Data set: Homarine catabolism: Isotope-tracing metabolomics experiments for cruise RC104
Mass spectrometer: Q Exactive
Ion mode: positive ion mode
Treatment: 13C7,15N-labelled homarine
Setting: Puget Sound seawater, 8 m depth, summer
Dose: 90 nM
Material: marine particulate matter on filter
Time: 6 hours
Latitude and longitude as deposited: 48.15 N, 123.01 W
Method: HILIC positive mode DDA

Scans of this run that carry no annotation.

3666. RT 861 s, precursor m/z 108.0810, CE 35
108.0811 100
102.0415 2

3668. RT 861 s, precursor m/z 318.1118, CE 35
318.1120 15
313.1064 100
295.0958 66
290.0904 74
288.0747 15
272.0793 15
272.0438 15
270.0643 16
254.0332 27
248.0437 47

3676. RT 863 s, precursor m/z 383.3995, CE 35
337.9814 23
308.9350 46
301.9997 43
290.9248 42
279.7644 26
267.9582 36
266.9577 100
248.9468 30
227.9875 23
214.2726 45

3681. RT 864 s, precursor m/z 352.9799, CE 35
315.3123 17
285.9283 19
239.0206 22
234.0161 51
216.0055 83
211.0001 81
203.9271 16
192.9892 100
95.0384 15

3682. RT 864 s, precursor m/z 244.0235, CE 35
238.9725 23
238.9352 13
233.9666 23
221.0078 17
215.9566 24
202.9970 16
197.9918 100
179.9811 40
118.0352 28
100.0248 37

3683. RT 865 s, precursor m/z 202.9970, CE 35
202.9973 9
197.9919 100
179.9812 58
144.9277 3
141.0510 4
128.9536 4
123.0406 5
118.0352 52
100.0248 84
82.0144 8

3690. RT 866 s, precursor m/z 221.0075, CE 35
216.0023 26
197.9918 100
194.9406 33
192.9492 17
179.9812 48
174.9917 17
162.0994 24
136.0459 22
118.0352 42
100.0248 42

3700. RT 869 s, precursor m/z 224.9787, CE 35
219.9736 49
214.8206 22
201.9632 100
196.9577 37
178.9471 31
176.0255 34
158.0150 20
153.0096 21
134.9989 20
96.0814 21

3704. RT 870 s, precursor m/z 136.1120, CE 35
136.1121 100
121.0888 2

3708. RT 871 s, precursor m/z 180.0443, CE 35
174.9756 7
157.0285 7
152.0231 16
134.0126 58
118.0352 66
116.0022 33
100.0248 100
97.9919 15
82.0144 8
56.9656 34

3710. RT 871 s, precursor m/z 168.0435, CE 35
168.0436 14
163.0383 36
163.0199 5
145.0278 100
140.0222 19
125.0381 8
122.0119 29
120.0327 69
102.0223 84
84.0119 8

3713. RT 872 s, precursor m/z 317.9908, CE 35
313.1065 100
295.0956 59
290.0903 67
288.0753 19
272.0805 12
272.0438 19
270.0644 19
254.0331 23
248.0437 49
230.0329 12

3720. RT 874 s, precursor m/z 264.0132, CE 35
227.0003 44
217.9995 52
217.9626 41
199.9521 37
197.9918 100
194.9467 59
179.9817 47
176.9356 50
138.0250 44
120.0145 45

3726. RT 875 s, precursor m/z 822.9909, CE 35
707.9969 3
593.0020 4
478.0083 13
363.0154 55
345.9891 10
248.0216 100
230.9952 26
133.0279 79
116.0017 3

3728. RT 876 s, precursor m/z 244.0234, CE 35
221.0076 18
202.9971 16
197.9917 100
179.9811 47
118.0352 16
100.0248 39
82.0144 10

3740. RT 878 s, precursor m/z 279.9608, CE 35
219.0867 100
219.0737 78
173.8324 33
149.0229 40
81.9797 40
70.0708 34
50.9982 33

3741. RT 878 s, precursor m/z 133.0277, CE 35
129.6380 100
123.7286 82
100.4471 75
90.5129 85
83.4647 75
79.7549 80
73.1807 78
67.3173 76
62.5373 83
50.9744 79

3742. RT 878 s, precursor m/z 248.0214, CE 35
218.2456 79
210.0035 20
204.0395 16
133.0277 100
116.0016 18

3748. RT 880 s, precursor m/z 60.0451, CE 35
60.0645 100
60.0582 34
60.0452 90

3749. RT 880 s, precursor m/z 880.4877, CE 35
707.9979 14
704.7597 4
617.6324 4
593.0050 23
478.0093 11
363.0154 34
324.0143 4
248.0215 100
230.9948 28
133.0278 97

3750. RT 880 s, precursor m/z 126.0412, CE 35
121.0360 58
121.0153 100
120.0327 64
119.0358 96
111.0642 33
103.0258 81
102.0224 91
101.0256 72
57.9321 33

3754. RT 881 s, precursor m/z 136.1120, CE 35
136.1121 100
121.0887 2

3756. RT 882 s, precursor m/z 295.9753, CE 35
173.8483 82
107.0530 82
85.9260 81
74.9566 74
73.0428 74
62.0267 66
60.0451 100

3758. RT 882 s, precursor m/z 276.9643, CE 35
235.1884 44
217.0486 20
197.9918 100
197.0077 35
179.9812 42
178.9970 26
173.9920 19
155.9812 16
118.0349 7
100.0247 16

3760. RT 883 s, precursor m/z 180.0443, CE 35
152.0231 7
141.0509 7
136.0459 6
134.0126 33
118.0352 77
116.0022 24
100.0248 100
97.9919 7
82.0145 7
56.9656 24

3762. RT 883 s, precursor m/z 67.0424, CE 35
64.0746 83
62.3347 84
59.6007 94
59.5767 100
51.6043 88
51.5062 92
50.1365 85

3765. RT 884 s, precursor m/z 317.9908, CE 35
313.1070 100
295.0959 52
290.0909 76
270.0641 26
254.0328 22
248.0435 35
197.9915 36
197.0072 18
179.9809 19
178.9970 21

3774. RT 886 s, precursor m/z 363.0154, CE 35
262.7226 3
230.9956 5
179.0150 4
133.0278 100

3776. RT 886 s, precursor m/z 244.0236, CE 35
221.0077 17
202.9972 15
197.9918 100
179.9812 45
118.0351 13
100.0248 40
82.0144 13

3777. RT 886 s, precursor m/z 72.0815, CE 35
72.0815 100
57.0581 5
55.0550 15
